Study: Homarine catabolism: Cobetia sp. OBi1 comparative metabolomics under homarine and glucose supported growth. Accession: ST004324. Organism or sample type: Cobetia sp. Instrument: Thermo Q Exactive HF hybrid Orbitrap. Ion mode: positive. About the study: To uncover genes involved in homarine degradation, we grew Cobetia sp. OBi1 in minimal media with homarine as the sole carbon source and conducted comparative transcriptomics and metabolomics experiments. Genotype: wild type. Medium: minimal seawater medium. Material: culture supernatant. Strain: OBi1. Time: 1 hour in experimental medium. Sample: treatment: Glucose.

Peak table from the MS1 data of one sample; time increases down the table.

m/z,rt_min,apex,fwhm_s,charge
499.187,2.32,1.1e5,23,-
128.071,2.32,1.1e5,27,-
450.194,2.32,8.7e4,37,-
208.155,2.32,6.9e4,16,-
302.115,2.32,6.1e4,52,-
209.102,2.32,5.3e4,9,-
183.102,2.32,4.3e4,16,-
126.103,2.32,3.6e4,19,-
315.301,2.34,6.4e4,31,-
133.134,2.34,3.4e4,19,-
119.061,2.35,8.8e4,22,-
235.913,2.35,8.4e4,12,-
143.040,2.35,3.5e4,20,-
155.082,2.35,3.5e4,36,-
428.207,2.35,3.2e4,17,-
237.912,2.35,2.7e4,10,-
128.144,2.35,2.5e4,24,-
117.066,2.35,2.4e4,26,-
478.208,2.37,5.4e4,17,-
286.160,2.37,3.5e4,27,-
279.060,2.37,3.5e4,24,-
257.153,2.37,3.3e4,13,-
181.109,2.37,3.1e4,16,-
147.081,2.37,2.8e4,15,-
112.113,2.37,2.5e4,9,-
286.213,2.37,2.1e4,5,-
411.990,2.38,1.1e5,16,-
283.070,2.38,6.0e4,23,-
250.051,2.38,4.0e4,45,-
227.445,2.38,3.0e4,14,-
384.403,2.38,2.5e4,9,-
194.154,2.38,1.9e4,5,-
233.915,2.40,9.2e4,10,-
99.092,2.40,4.7e4,96,-
162.009,2.40,3.7e4,17,-
202.217,2.40,2.8e4,27,-
103.956,2.41,3.8e4,11,-
384.979,2.41,3.6e4,11,-
215.089,2.41,2.8e4,9,-
515.161,2.41,2.8e4,19,-
315.158,2.41,2.3e4,10,-
116.127,2.41,2.2e4,6,-
234.077,2.43,1.4e5,82,-
71.050,2.43,3.1e4,30,-
236.074,2.43,3.0e4,37,-
165.091,2.43,1.9e4,9,-
398.994,2.44,8.7e4,15,-
96.056,2.44,8.1e4,14,-
149.014,2.44,5.9e4,14,-
126.077,2.44,4.4e4,6,-
259.166,2.44,4.0e4,17,-
275.118,2.44,3.3e4,96,-
278.066,2.44,3.0e4,40,-
120.081,2.44,2.9e4,15,-
159.031,2.44,2.9e4,42,-
113.046,2.44,2.8e4,14,-
97.051,2.44,2.4e4,25,-
135.067,2.44,2.2e4,12,-
136.062,2.44,2.1e4,5,-
162.066,2.44,1.9e4,9,-
312.195,2.46,7.9e4,38,-
413.988,2.46,5.8e4,16,-
357.968,2.46,4.4e4,15,-
226.054,2.46,3.8e4,38,-
370.963,2.46,3.0e4,15,-
111.045,2.46,1.7e4,8,-
360.180,2.47,1.1e5,39,-
107.061,2.47,5.6e4,44,-
472.176,2.47,4.2e4,16,-
165.066,2.47,4.2e4,16,-
118.123,2.47,3.7e4,16,-
397.974,2.47,3.5e4,17,-
329.149,2.47,3.0e4,36,-
114.067,2.47,2.9e4,42,-
150.085,2.47,2.6e4,20,-
709.515,2.47,2.6e4,14,-
150.092,2.47,2.4e4,21,-
343.155,2.47,2.3e4,18,-
135.056,2.47,2.1e4,8,-
279.020,2.47,1.9e4,10,-
158.081,2.49,7.3e4,27,-
327.206,2.49,7.0e4,23,-
216.095,2.49,3.1e4,68,-
170.027,2.49,2.8e4,15,-
371.093,2.49,2.7e4,11,-
193.134,2.49,2.6e4,13,-
428.276,2.49,2.1e4,9,-
262.092,2.51,6.0e4,54,-
326.175,2.51,6.0e4,38,-
399.109,2.51,4.3e4,44,-
135.077,2.51,3.5e4,94,-
164.137,2.51,3.2e4,80,-
299.044,2.51,2.6e4,14,-
127.062,2.51,2.5e4,31,-
199.049,2.52,3.9e4,88,-
128.082,2.52,3.4e4,32,-
187.127,2.52,2.2e4,8,-
384.146,2.52,2.0e4,8,-
219.170,2.54,3.3e4,16,-
214.050,2.54,3.1e4,15,-
102.056,2.54,2.8e4,34,-
168.139,2.54,1.9e4,5,-
148.040,2.54,1.7e4,8,-
406.042,2.55,2.8e4,23,-
110.097,2.55,2.4e4,9,-
105.045,2.57,6.6e4,5,-
313.997,2.57,3.5e4,41,-
511.069,2.57,2.9e4,45,-
273.127,2.57,2.8e4,97,-
141.102,2.57,2.4e4,17,-
416.374,2.57,1.8e4,7,-
97.040,2.58,9.7e4,4,-
187.050,2.58,2.9e4,28,-
144.081,2.58,2.4e4,40,-
340.349,2.58,2.0e4,17,-
225.123,2.58,1.8e4,6,-
68.050,2.61,2.3e4,8,-
256.166,2.61,2.2e4,8,-
84.045,2.63,3.1e4,20,-
169.097,2.63,2.2e4,12,-
226.108,2.63,2.0e4,10,-
114.055,2.64,3.1e4,103,-
332.186,2.64,2.2e4,20,-
203.101,2.64,2.0e4,12,-
150.055,2.64,2.0e4,11,-
77.039,2.66,2.6e4,38,-
180.066,2.66,2.2e4,6,-
330.264,2.67,1.7e4,8,-
123.056,2.69,1.3e5,28,-
388.212,2.69,3.2e4,61,-
159.113,2.69,2.9e4,28,-
407.050,2.69,2.7e4,45,-
397.166,2.70,4.6e4,46,-
186.197,2.70,2.8e4,128,-
108.045,2.70,2.2e4,27,-
186.222,2.70,2.0e4,10,-
164.107,2.70,1.9e4,15,-
140.034,2.72,2.6e4,19,-
115.070,2.72,2.6e4,21,-
153.102,2.72,2.4e4,15,-
115.051,2.72,1.9e4,5,-
150.113,2.73,2.1e4,5,-
79.042,2.73,2.0e4,27,-
663.454,2.73,1.8e4,15,-
182.191,2.75,2.5e4,6,-
227.439,2.75,2.5e4,23,-
214.050,2.75,2.5e4,8,-
431.385,2.75,2.4e4,12,-
318.301,2.75,2.3e4,34,-
173.071,2.76,3.8e4,40,-
340.083,2.80,5.4e4,9,-
464.374,2.80,3.3e4,39,-
282.031,2.80,2.9e4,18,-
127.123,2.80,2.2e4,16,-
288.944,2.80,2.0e4,24,-
147.055,2.81,1.2e5,43,-
369.135,2.81,1.1e5,103,-
708.512,2.81,4.5e4,95,-
243.207,2.81,2.6e4,23,-
89.060,2.81,2.3e4,16,-
365.317,2.81,2.2e4,7,-
228.124,2.81,2.2e4,12,-
382.176,2.81,1.9e4,5,-
384.979,2.81,1.9e4,6,-
135.056,2.81,1.8e4,5,-
174.149,2.81,1.7e4,12,-
264.160,2.81,1.7e4,9,-
338.093,2.81,1.7e4,9,-
371.093,2.83,2.7e4,24,-
286.118,2.83,2.7e4,38,-
384.403,2.83,2.6e4,51,-
154.123,2.83,2.1e4,26,-
111.081,2.83,2.0e4,25,-
196.091,2.83,1.8e4,7,-
100.088,2.84,2.5e4,7,-
101.060,2.84,2.3e4,26,-
124.112,2.84,2.1e4,21,-
150.085,2.84,1.8e4,12,-
183.102,2.86,2.7e4,28,-
325.081,2.86,2.2e4,13,-
167.987,2.86,1.7e4,12,-
233.186,2.87,2.8e4,12,-
379.140,2.87,2.3e4,8,-
188.165,2.87,2.1e4,11,-
155.045,2.87,2.0e4,6,-
229.199,2.87,1.9e4,17,-
97.085,2.87,1.9e4,16,-
105.045,2.89,6.5e4,8,-
449.338,2.89,4.4e4,30,-
180.102,2.89,2.5e4,50,-
162.103,2.89,2.3e4,21,-
202.217,2.89,2.1e4,51,-
125.060,2.89,2.1e4,12,-
721.507,2.89,2.0e4,10,-
304.285,2.89,2.0e4,10,-
175.098,2.89,1.8e4,8,-
147.081,2.90,1.9e4,8,-
330.264,2.90,1.8e4,13,-
131.090,2.92,6.0e4,29,-
139.098,2.92,2.2e4,7,-
